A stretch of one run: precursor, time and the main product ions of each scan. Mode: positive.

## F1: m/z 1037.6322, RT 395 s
m/z:
107.972 124.914 129.985 142.067 236.877 317.927 373.198 373.290 374.283 375.285 375.381 376.203 376.263 376.306 417.902 421.204 487.199 499.266 503.187 542.263 593.817 655.205 685.434 686.444 701.409 702.380 873.006 946.763
abundance:
22 22 17 21 24 24 20 17 17 18 22 25 35 19 20 18 20 17 22 22 25 25 100 56 17 18 24 19

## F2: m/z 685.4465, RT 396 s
m/z:
54.078 107.970 123.114 177.108 261.019 281.019 281.322 303.117 309.176 328.081 336.827 346.865 376.316 397.992 442.808 476.226 484.913 521.958 525.032 543.901 555.036 575.144 623.766 653.341 666.769 682.416 682.893 683.428
abundance:
100 62 65 65 93 57 84 68 68 68 60 74 59 62 68 57 74 62 59 57 84 60 65 57 75 76 81 71

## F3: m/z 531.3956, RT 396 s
m/z:
82.072 121.945 173.105 196.215 200.005 249.188 256.903 274.112 274.174 281.783 327.786 346.780 349.172 369.294 370.170 406.354 413.932 436.798 439.718 460.556 470.382 471.322 472.411 497.133 506.697 517.122 520.958 529.362
abundance:
100 74 100 78 70 57 74 74 91 87 65 85 87 100 76 57 74 59 61 69 83 81 93 67 96 72 63 83

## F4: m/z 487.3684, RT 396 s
m/z:
126.985 129.992 184.878 190.863 224.148 233.830 243.049 246.862 262.794 284.187 305.153 307.331 311.272 321.025 341.221 341.824 344.963 382.385 399.228 401.147 407.977 431.899 435.156 457.022 471.538 485.298 485.412 485.491
abundance:
60 81 64 84 66 81 76 76 62 97 60 78 83 100 74 60 91 57 78 97 74 64 62 62 53 62 64 59

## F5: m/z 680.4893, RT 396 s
m/z:
62.093 161.016 167.080 284.013 303.984 307.101 327.085 347.785 351.794 383.138 427.160 440.206 447.920 458.704 495.023 495.261 496.267 551.317 552.315 599.413 601.402 607.361 607.396 608.358 609.365 610.397 663.432 680.483
abundance:
31 30 34 36 29 36 60 32 42 30 31 53 33 35 34 67 60 36 37 34 46 61 100 34 36 33 34 51

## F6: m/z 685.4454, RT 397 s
m/z:
100.885 159.098 209.111 220.935 237.034 250.944 273.904 294.195 314.194 314.219 318.048 353.184 359.153 374.056 377.169 431.011 484.720 495.249 515.693 564.294 634.885 638.768 639.648 640.988 682.796 683.439 683.868 685.435
abundance:
2 3 2 3 2 3 3 2 2 2 2 2 2 2 2 2 2 2 3 2 2 3 3 3 2 3 2 100

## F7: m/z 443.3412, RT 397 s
m/z:
145.014 185.843 207.780 227.102 234.769 257.826 259.122 261.132 262.020 269.773 278.073 280.085 292.876 326.843 328.204 332.658 339.176 348.179 352.669 353.184 354.161 355.680 360.762 365.149 397.207 405.268 440.003 440.295
abundance:
58 45 74 59 47 50 66 51 47 47 55 45 42 57 45 78 49 49 100 46 46 53 49 46 51 39 39 72

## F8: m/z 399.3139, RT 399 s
m/z:
104.013 119.063 124.121 129.992 136.054 145.040 160.996 184.891 198.132 217.097 222.129 233.185 236.082 238.245 272.171 273.124 278.074 289.093 302.314 340.211 347.659 358.241 363.891 385.290 386.201 396.350 397.171 399.308
abundance:
9 10 5 15 11 12 14 7 11 13 9 10 10 7 8 7 12 9 12 9 9 12 17 6 11 14 11 100

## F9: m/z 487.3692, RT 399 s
m/z:
185.929 191.171 199.980 217.051 217.106 242.752 297.780 298.798 314.190 342.200 343.169 383.162 385.255 401.163 431.337 433.182 450.181 485.110 485.478
abundance:
74 100 74 87 89 92 77 94 40 66 72 94 57 81 79 79 32 53 68

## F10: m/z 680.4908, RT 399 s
m/z:
120.097 129.990 178.113 185.076 252.049 363.170 378.654 383.133 384.126 401.207 403.759 439.205 440.205 451.283 462.018 479.219 495.264 496.255 518.214 551.250 551.324 552.337 598.059 599.666 604.452 607.377 608.397 664.443
abundance:
24 21 24 21 25 44 24 33 22 23 23 81 39 24 22 22 100 50 27 22 85 59 22 30 23 49 39 22

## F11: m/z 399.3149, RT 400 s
m/z:
107.968 116.061 116.138 131.086 139.893 145.050 147.109 148.113 159.062 174.995 175.923 184.889 191.152 209.047 237.024 248.005 250.944 252.096 261.164 263.872 312.232 344.024 353.682 356.232 357.683 381.168 397.282 399.310
abundance:
14 17 14 12 14 12 11 18 13 14 16 14 15 16 16 13 12 12 14 15 13 14 14 14 13 11 13 100

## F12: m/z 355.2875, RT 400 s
m/z:
122.063 131.052 135.120 141.112 176.132 200.109 214.845 240.916 249.028 353.252 355.283
abundance:
27 18 32 23 19 35 29 19 34 41 100

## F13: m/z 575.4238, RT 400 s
m/z:
163.150 172.990 177.784 200.101 225.031 238.156 291.165 306.839 309.148 309.197 340.776 349.190 365.411 379.910 385.177 394.154 420.163 454.702 474.130 503.669 508.603 568.595 571.855 572.241 572.845 573.312 573.370 573.408
abundance:
57 46 59 67 59 48 57 41 54 65 85 69 76 57 56 100 43 39 52 61 78 41 80 93 80 59 70 39

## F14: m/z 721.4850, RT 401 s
m/z:
95.004 175.135 195.051 261.006 284.100 355.278 363.929 427.024 439.200 440.186 440.215 445.237 463.821 495.260 495.292 551.322 552.335 553.331 555.126 607.374 652.680 663.460 683.228 684.399 685.438 686.462 713.655 721.475
abundance:
16 12 12 12 15 12 13 11 16 11 13 15 11 22 15 11 12 11 16 12 15 15 16 18 100 11 12 32

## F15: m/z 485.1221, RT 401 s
m/z:
92.116 123.055 123.077 126.065 145.026 197.136 220.974 236.997 249.870 251.219 279.227 299.304 301.055 325.211 366.138 399.125 419.050 442.921 458.308 459.263 465.309 465.344 468.350 480.867 482.339 482.440 483.349
abundance:
56 61 46 76 57 59 39 100 49 71 64 61 63 36 57 39 54 63 16 51 34 47 36 20 53 47 47

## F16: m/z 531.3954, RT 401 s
m/z:
119.085 121.102 137.958 175.040 176.069 183.215 189.118 209.002 231.157 245.177 271.853 305.938 341.780 348.224 348.744 387.725 400.216 415.193 427.132 441.461 449.805 453.977 471.941 477.300 484.356 487.329 529.273 529.346
abundance:
58 56 55 70 58 88 61 58 75 73 64 59 61 63 94 55 80 61 100 56 70 66 56 61 61 66 80 58

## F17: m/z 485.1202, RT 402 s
m/z:
161.138 161.934 213.157 227.042 232.918 247.125 300.217 302.896 305.162 310.806 311.287 321.215 325.308 331.701 334.891 357.063 368.232 378.105 382.332 404.652 407.150 416.215 469.721 479.555 482.266 482.335 482.453 485.124
abundance:
55 44 87 45 44 26 66 61 52 48 53 60 56 56 26 60 40 47 52 29 58 52 100 50 42 19 56 73

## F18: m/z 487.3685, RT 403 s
m/z:
180.924 183.104 193.039 202.994 206.163 222.204 233.140 243.137 249.028 255.970 259.090 266.180 277.162 318.783 332.165 340.391 366.203 381.204 387.689 389.290 399.173 407.166 408.987 440.337 449.058 485.146 485.466 487.363
abundance:
9 7 10 8 11 9 7 13 8 9 10 8 8 8 10 12 9 9 7 7 10 7 10 6 7 7 7 100

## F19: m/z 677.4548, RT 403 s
m/z:
163.127 213.107 240.123 296.881 300.041 300.949 307.119 329.172 343.125 357.228 374.299 383.136 422.332 439.202 439.269 495.266 496.268 501.305 505.346 511.296 533.158 551.327 552.336 553.335 607.391 608.389 636.456 677.446
abundance:
25 23 26 22 20 20 35 25 22 21 21 76 21 70 21 100 73 23 25 23 21 66 49 21 55 38 25 82

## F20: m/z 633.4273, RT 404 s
m/z:
51.059 52.913 97.997 117.058 122.035 142.079 162.140 184.886 287.961 331.066 335.937 337.749 359.885 374.284 392.276 399.181 406.840 430.874 447.760 464.151 469.255 486.782 517.200 565.089 594.924 624.696 630.185 631.456
abundance:
40 56 91 91 28 65 30 47 60 67 58 51 65 58 58 56 46 53 33 70 60 32 65 100 65 37 70 53

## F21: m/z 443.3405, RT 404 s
m/z:
93.074 107.090 132.003 143.003 147.123 181.090 184.897 197.094 220.013 222.010 223.805 245.940 252.052 260.778 271.104 278.071 283.161 337.693 344.113 344.678 352.688 353.194 353.200 353.684 354.202 356.074 365.140 443.336
abundance:
16 13 9 10 10 10 10 11 9 16 10 9 12 10 9 11 11 12 10 10 21 10 16 12 10 10 11 100

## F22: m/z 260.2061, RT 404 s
m/z:
75.908 85.052 146.102 151.080 157.103 160.028 164.150 174.088 188.096 189.151 204.133 214.115 215.137 217.151 219.114 228.130 229.149 230.101 230.155 231.165 235.125 236.139 244.009 244.169 245.173 246.118 246.176 250.881
abundance:
12 19 13 13 20 13 15 13 15 16 13 14 18 18 13 24 20 13 47 29 17 17 13 86 100 18 27 17

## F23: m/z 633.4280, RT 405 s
m/z:
130.006 132.986 184.890 226.903 246.849 250.115 281.169 284.852 292.147 303.228 318.203 348.175 353.083 371.236 392.808 423.760 440.754 447.376 491.023 502.740 510.121 547.182 548.351 551.315 573.093 587.421 587.509 599.339
abundance:
100 100 83 61 46 46 75 68 76 80 66 83 86 81 66 71 49 66 63 80 59 61 73 81 51 71 64 64

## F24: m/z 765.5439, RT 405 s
m/z:
104.106 134.086 151.913 214.930 265.251 293.932 327.062 336.969 367.792 373.190 437.209 438.292 482.820 525.191 567.939 577.303 595.248 670.994 673.048 685.164 685.422 686.435 692.262 725.426 726.439 727.363 763.407 763.548
abundance:
20 26 17 21 23 17 18 14 16 26 17 23 25 22 18 24 17 16 21 17 100 63 18 17 17 15 20 32

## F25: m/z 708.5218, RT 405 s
m/z:
147.116 184.880 206.042 305.787 307.108 325.114 327.080 362.104 370.220 374.298 383.150 413.211 439.197 440.216 445.740 476.816 492.286 495.259 496.258 496.288 510.315 551.305 552.322 607.396 662.458 665.448 705.500 706.579
abundance:
24 26 29 24 29 26 26 23 26 24 26 21 23 26 29 26 22 100 51 23 27 26 49 40 25 22 34 23

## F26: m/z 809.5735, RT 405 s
m/z:
133.066 150.130 151.129 226.879 277.145 296.120 375.257 439.188 459.143 461.102 502.722 539.375 551.319 592.256 607.219 607.376 648.122 650.262 664.324 684.940 686.957 687.437 706.346 755.400 765.493 766.413 795.186 808.028
abundance:
71 94 65 98 87 81 100 69 60 65 81 60 92 77 85 77 63 63 96 69 73 69 83 67 81 71 81 87

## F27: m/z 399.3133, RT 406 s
m/z:
115.002 121.102 122.090 157.135 169.093 174.127 184.110 192.108 195.908 196.156 208.116 209.036 220.034 225.153 245.052 249.159 266.121 271.115 272.338 300.254 306.048 312.872 346.380 349.082 352.690 380.337 381.226 386.177
abundance:
67 55 55 77 43 62 62 85 77 55 100 68 82 65 72 80 60 55 58 75 78 40 45 23 97 48 70 43

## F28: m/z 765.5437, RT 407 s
m/z:
156.089 193.149 196.974 226.957 268.089 293.830 303.189 341.320 377.366 385.192 407.209 433.327 474.173 483.471 537.389 592.634 602.691 605.142 611.238 671.237 679.419 685.434 685.627 686.435 687.433 751.777 763.468 765.537
abundance:
29 25 23 22 21 20 24 27 20 18 17 18 18 19 22 18 29 25 20 18 22 33 18 61 45 19 19 100

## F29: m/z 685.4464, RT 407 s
m/z:
134.074 136.075 146.083 147.117 186.898 315.222 352.770 369.184 385.154 413.079 440.209 496.275 497.272 515.902 518.804 542.218 547.961 548.325 574.038 575.369 605.457 624.100 638.809 665.455 671.522 680.895 682.429 683.484
abundance:
72 75 65 92 62 60 68 71 63 69 66 94 100 71 65 65 83 72 62 62 63 65 65 68 65 74 82 74

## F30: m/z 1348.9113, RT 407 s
m/z:
685.434 685.558 686.436 687.440 688.438
abundance:
100 2 54 20 4

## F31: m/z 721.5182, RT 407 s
m/z:
181.138 182.889 311.287 348.005 368.355 373.141 383.142 390.961 392.825 412.978 435.838 439.204 446.347 481.226 495.268 514.474 551.333 552.317 553.426 570.011 583.240 607.395 663.445 674.522 684.140 685.429 696.943 697.563
abundance:
10 9 8 8 12 10 10 9 9 12 11 9 8 10 9 10 16 11 12 9 9 15 10 9 10 100 9 9

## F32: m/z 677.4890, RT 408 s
m/z:
270.123 327.095 336.802 347.229 377.162 383.146 404.343 420.033 438.864 439.206 440.193 474.773 476.392 483.346 491.991 495.259 496.267 551.334 552.333 578.108 590.041 593.654 606.108 607.394 608.402 608.904 663.439 677.479
abundance:
6 6 5 6 6 21 5 5 6 13 8 6 6 5 5 25 7 22 10 5 5 5 5 16 9 5 5 100

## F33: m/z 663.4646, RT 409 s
m/z:
147.116 153.088 174.141 251.047 271.795 307.107 327.076 328.079 328.681 338.291 373.692 376.807 383.141 384.146 385.136 439.201 440.210 441.203 495.264 496.269 497.267 517.118 551.330 552.329 553.352 607.391 608.390 609.393
abundance:
6 4 4 6 5 4 42 6 5 4 5 4 70 23 6 77 22 7 100 44 14 5 63 30 8 12 8 5

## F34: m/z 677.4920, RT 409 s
m/z:
161.113 241.996 251.047 287.752 305.023 307.224 327.081 344.764 383.144 384.146 401.133 439.199 440.209 440.254 481.257 482.682 495.270 495.805 496.274 512.905 530.695 551.323 552.330 564.262 595.693 607.397 608.390 651.387
abundance:
15 15 13 14 15 15 14 14 46 16 15 34 26 13 29 15 100 17 38 16 18 82 31 15 13 32 21 14

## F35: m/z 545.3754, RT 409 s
m/z:
96.921 123.840 125.033 135.003 135.121 144.988 151.151 162.094 221.140 240.186 267.146 289.145 318.183 362.879 370.164 371.218 381.675 412.279 441.015 449.924 487.345 499.877 531.208 532.227 542.289 542.761 545.368
abundance:
23 20 11 30 22 37 19 19 26 26 19 20 24 17 19 26 12 28 25 10 20 36 16 19 13 28 100

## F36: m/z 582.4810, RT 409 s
m/z:
56.078 95.084 102.091 115.069 123.114 128.132 235.123 237.283 251.074 255.213 257.096 296.286 300.866 311.297 311.952 312.290 344.971 362.943 368.351 394.373 413.808 443.191 502.242 521.283 532.236 539.349 560.552 579.378
abundance:
21 21 30 23 45 27 21 29 19 22 21 20 24 28 20 38 28 19 100 58 25 22 18 20 18 24 27 19

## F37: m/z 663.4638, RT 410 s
m/z:
147.115 151.886 251.046 307.109 308.103 327.078 328.079 354.746 363.165 364.162 383.140 384.142 385.148 415.399 439.120 439.202 440.205 441.215 495.263 496.267 497.275 551.327 552.328 553.338 607.388 608.386 609.393 610.402
abundance:
6 3 10 12 4 48 10 3 4 3 97 23 5 3 3 81 26 5 100 33 5 33 14 6 9 5 3 3

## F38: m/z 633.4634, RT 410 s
m/z:
91.944 212.129 225.882 269.133 307.310 329.796 340.207 364.890 412.657 414.211 419.221 420.685 430.858 437.254 439.285 443.261 456.371 459.160 522.363 545.350 550.797 551.259 562.423 576.854 593.489 620.966 624.825 631.139
abundance:
73 84 61 65 71 75 71 80 61 75 96 63 61 73 71 80 88 96 86 78 75 75 100 63 86 67 71 73

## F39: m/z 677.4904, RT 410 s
m/z:
191.119 251.044 298.144 327.081 347.236 363.170 383.137 384.147 426.424 439.192 440.210 440.220 440.951 494.089 495.263 495.360 496.266 507.998 535.845 551.323 552.340 586.329 607.390 607.514 608.403 663.458 663.725 675.462
abundance:
21 26 21 34 21 23 69 39 26 81 26 47 21 29 100 20 36 24 22 73 30 26 51 26 42 41 28 26

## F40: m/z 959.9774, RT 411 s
m/z:
246.931 260.100 289.144 297.230 297.317 298.190 298.265 299.165 299.210 301.130 343.217 367.144 520.309 533.861 552.316 583.417 593.973 604.785 609.601 665.593 677.973 685.310 685.426 686.254 686.426 687.443 780.768 796.422
abundance:
15 14 17 16 14 17 17 15 22 37 18 13 13 13 14 17 18 16 14 14 13 13 100 13 33 14 16 13

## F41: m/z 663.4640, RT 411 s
m/z:
100.112 251.047 252.047 307.110 308.109 322.822 327.077 328.078 356.206 363.181 380.019 382.942 383.139 384.145 385.143 439.201 440.204 441.206 495.264 496.267 497.264 551.328 552.332 553.334 554.343 607.386 608.390 609.395
abundance:
3 9 4 13 4 3 35 22 3 3 3 4 67 21 3 93 32 6 100 28 6 50 18 10 4 16 10 3

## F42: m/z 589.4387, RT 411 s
m/z:
120.892 170.967 184.167 246.844 305.179 338.264 367.281 378.151 388.324 393.211 394.218 402.232 416.426 440.896 445.989 471.434 532.882 543.841 545.387 550.545 551.460 570.461 585.647 586.271 586.391 587.302 587.399 587.679
abundance:
40 34 39 50 35 44 46 42 39 57 44 39 42 46 33 44 38 37 35 47 100 38 34 41 38 58 44 50

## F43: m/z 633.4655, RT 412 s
m/z:
156.946 158.102 210.203 232.827 262.065 282.188 299.073 333.086 353.255 359.281 370.753 396.208 434.779 437.247 442.046 455.211 458.368 497.759 545.359 552.311 555.248 564.360 570.172 589.427 622.310 625.104 631.399 631.451
abundance:
74 68 57 49 99 78 56 100 57 46 74 54 41 53 49 41 50 37 32 40 43 40 74 51 46 47 81 74

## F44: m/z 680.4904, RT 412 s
m/z:
295.904 322.353 327.071 328.079 383.142 384.131 384.144 386.135 406.416 406.952 408.797 439.204 440.209 495.266 496.268 497.265 551.318 552.327 553.271 607.397 608.388 608.393 622.688 663.447 664.458 668.554 677.459 677.477
abundance:
12 12 26 19 41 18 20 12 12 11 13 100 44 68 27 15 47 32 12 55 28 33 12 23 23 12 17 17

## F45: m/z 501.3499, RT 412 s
m/z:
147.109 153.117 190.119 207.087 219.966 252.865 255.145 259.132 261.936 262.826 297.790 345.092 370.772 371.236 413.244 420.873 427.324 444.171 453.900 455.334 481.182 499.355 501.344
abundance:
15 6 10 15 11 16 10 11 13 8 10 14 15 10 11 10 14 10 9 12 8 11 100

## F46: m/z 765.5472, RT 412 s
m/z:
107.963 129.992 265.164 270.162 276.943 362.722 362.855 364.263 372.157 389.246 432.110 434.235 434.725 440.211 482.698 551.301 552.709 607.380 607.622 618.800 633.502 684.529 684.690 685.430 685.519 686.435 725.368 753.722
abundance:
24 30 16 26 19 20 29 25 19 23 26 24 19 25 21 21 24 17 21 17 20 17 17 100 22 66 20 31

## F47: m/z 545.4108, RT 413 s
m/z:
119.078 145.912 162.135 168.070 171.063 223.157 259.116 299.121 305.899 340.101 349.183 357.191 361.908 370.026 371.213 399.094 404.387 413.249 423.241 424.163 429.417 435.282 447.731 481.711 493.834 542.640 543.405 543.493
abundance:
60 56 64 73 100 89 65 58 62 98 65 62 82 69 58 85 71 69 87 62 78 60 78 60 89 96 62 58

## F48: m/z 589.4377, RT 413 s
m/z:
117.093 129.990 156.971 176.087 183.091 194.188 242.194 250.176 296.782 310.743 326.839 331.820 337.840 359.908 378.376 393.211 396.795 414.394 416.410 429.116 440.968 481.780 496.282 499.676 543.359 546.309 566.244 587.573
abundance:
86 48 97 100 62 48 54 54 48 60 62 60 45 69 63 46 49 46 68 51 46 72 60 74 54 63 55 48

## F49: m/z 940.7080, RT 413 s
m/z:
187.036 195.168 208.134 275.210 277.215 278.147 278.170 281.176 282.149 282.175 283.229 283.279 391.965 424.946 427.160 448.772 512.296 627.276 685.435 685.556 686.241 686.437 687.435 688.274 688.415 688.467 703.462 735.551
abundance:
7 5 6 5 5 7 6 5 6 7 6 5 8 6 5 7 7 6 100 5 6 46 22 5 5 6 5 7

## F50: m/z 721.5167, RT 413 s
m/z:
251.049 383.140 384.143 391.240 424.831 439.204 440.208 464.422 478.275 495.269 551.320 587.024 603.871 607.401 607.525 608.385 609.415 626.294 630.625 636.326 659.022 663.445 677.093 685.436 685.513 689.345 719.628 721.510
abundance:
7 8 4 4 4 4 7 4 4 5 8 4 5 6 5 6 4 4 4 4 5 4 5 100 4 5 4 31

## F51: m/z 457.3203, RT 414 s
m/z:
138.972 148.047 149.959 171.097 189.009 197.148 224.106 227.075 242.176 247.921 255.066 311.126 313.292 317.243 325.043 329.172 338.829 347.756 379.996 387.169 399.257 402.225 411.305 455.335 457.316
abundance:
21 23 12 29 13 24 19 24 24 17 33 17 19 6 5 18 17 14 25 16 16 17 8 16 100

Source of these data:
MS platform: maXis
This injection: run type: standard; extract: methanol; dose: 10 µM
Study: NIH Pharmacologically Active Library
